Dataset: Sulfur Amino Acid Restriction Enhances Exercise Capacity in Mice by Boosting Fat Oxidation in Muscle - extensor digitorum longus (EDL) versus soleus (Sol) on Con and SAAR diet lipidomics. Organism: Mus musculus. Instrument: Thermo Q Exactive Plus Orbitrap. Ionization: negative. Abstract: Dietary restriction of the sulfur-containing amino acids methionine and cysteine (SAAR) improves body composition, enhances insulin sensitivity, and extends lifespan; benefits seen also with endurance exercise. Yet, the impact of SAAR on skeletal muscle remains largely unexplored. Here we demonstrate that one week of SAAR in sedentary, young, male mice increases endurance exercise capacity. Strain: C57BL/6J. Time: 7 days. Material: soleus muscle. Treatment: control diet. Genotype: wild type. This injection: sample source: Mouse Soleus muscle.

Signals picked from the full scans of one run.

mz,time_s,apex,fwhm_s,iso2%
751.647,804,1.3e5,12,-
749.534,805,1.0e6,10,-
521.494,805,3.3e5,15,-
585.503,805,1.7e5,8,-
834.562,805,1.5e5,7,-
815.646,805,1.4e5,8,-
874.560,806,9.4e5,12,-
826.561,806,8.5e5,12,39
762.633,806,4.3e5,11,-
891.549,806,4.2e5,10,-
535.437,806,2.9e5,10,-
822.566,806,2.6e5,11,-
615.443,806,2.5e5,10,-
223.028,806,2.3e5,17,-
846.565,806,2.2e5,18,-
481.426,806,1.4e5,14,-
565.556,808,2.8e5,12,-
721.642,808,2.3e5,15,-
611.452,808,2.1e5,10,-
789.634,808,1.9e5,14,-
489.394,808,1.9e5,10,-
793.626,808,1.6e5,22,-
817.630,808,1.5e5,12,-
745.609,809,8.2e5,12,-
522.358,809,7.9e5,8,-
677.609,809,3.7e5,19,-
725.640,809,2.7e5,15,-
944.603,809,2.0e5,17,-
774.644,809,1.6e5,11,-
739.407,809,1.6e5,7,-
593.515,809,1.5e5,17,-
983.876,809,1.3e5,12,-
817.533,809,1.2e5,22,-
220.147,810,1.1e6,12,-
813.597,810,6.2e5,18,-
449.254,810,3.6e5,11,-
922.578,810,3.6e5,14,-
414.374,810,3.6e5,10,-
698.309,810,3.3e5,12,-
578.137,810,2.5e5,8,-
580.134,810,2.1e5,7,-
503.265,810,1.8e5,10,-
549.405,810,1.7e5,6,-
737.674,810,1.5e5,8,-
831.645,810,1.5e5,14,-
536.513,810,1.5e5,14,-
802.639,810,1.3e5,25,-
545.478,810,1.3e5,26,-
769.646,810,1.3e5,13,-
655.421,812,7.5e5,25,-
639.442,812,5.3e5,17,-
593.551,812,4.8e5,11,-
662.328,812,3.6e5,10,-
794.535,812,3.3e5,13,-
601.427,812,2.7e5,11,-
438.078,812,1.9e5,8,-
492.325,812,1.8e5,8,-
250.145,812,1.4e5,8,-
747.645,812,1.4e5,17,-
440.075,812,1.4e5,6,-
787.625,812,1.3e5,8,-
676.986,812,1.2e5,28,-
668.656,813,9.9e5,8,-
662.477,813,4.5e5,11,-
822.529,813,4.0e5,8,-
789.854,813,3.5e5,8,-
802.537,813,3.1e5,7,-
803.614,813,1.6e5,21,-
337.236,813,1.3e5,22,-
519.405,813,1.2e5,6,-
775.550,815,1.2e6,10,30
766.515,815,1.1e6,11,31
716.523,815,5.8e5,13,-
758.580,815,5.2e5,10,-
793.534,815,3.8e5,11,-
453.395,815,2.7e5,10,-
786.303,815,1.9e5,15,-
892.519,815,1.3e5,7,-
954.566,815,1.3e5,8,-
395.353,815,1.2e5,7,-
938.591,816,1.2e6,10,14
627.442,816,7.2e5,13,-
312.291,816,6.3e5,11,-
718.613,816,5.5e5,57,-
383.353,816,4.6e5,15,-
516.288,816,3.3e5,8,-
640.304,816,3.3e5,10,-
751.577,816,3.0e5,61,-
451.415,816,2.5e5,15,-
896.541,816,1.8e5,6,-
924.574,816,1.8e5,8,-
958.577,816,1.4e5,7,-
616.286,816,1.4e5,13,-
659.549,816,1.3e5,32,-
810.543,817,1.1e6,11,-
828.576,817,1.1e6,11,16
703.299,817,1.0e6,8,-
718.482,817,1.0e6,8,-
676.280,817,8.2e5,8,35
748.493,817,8.1e5,8,-
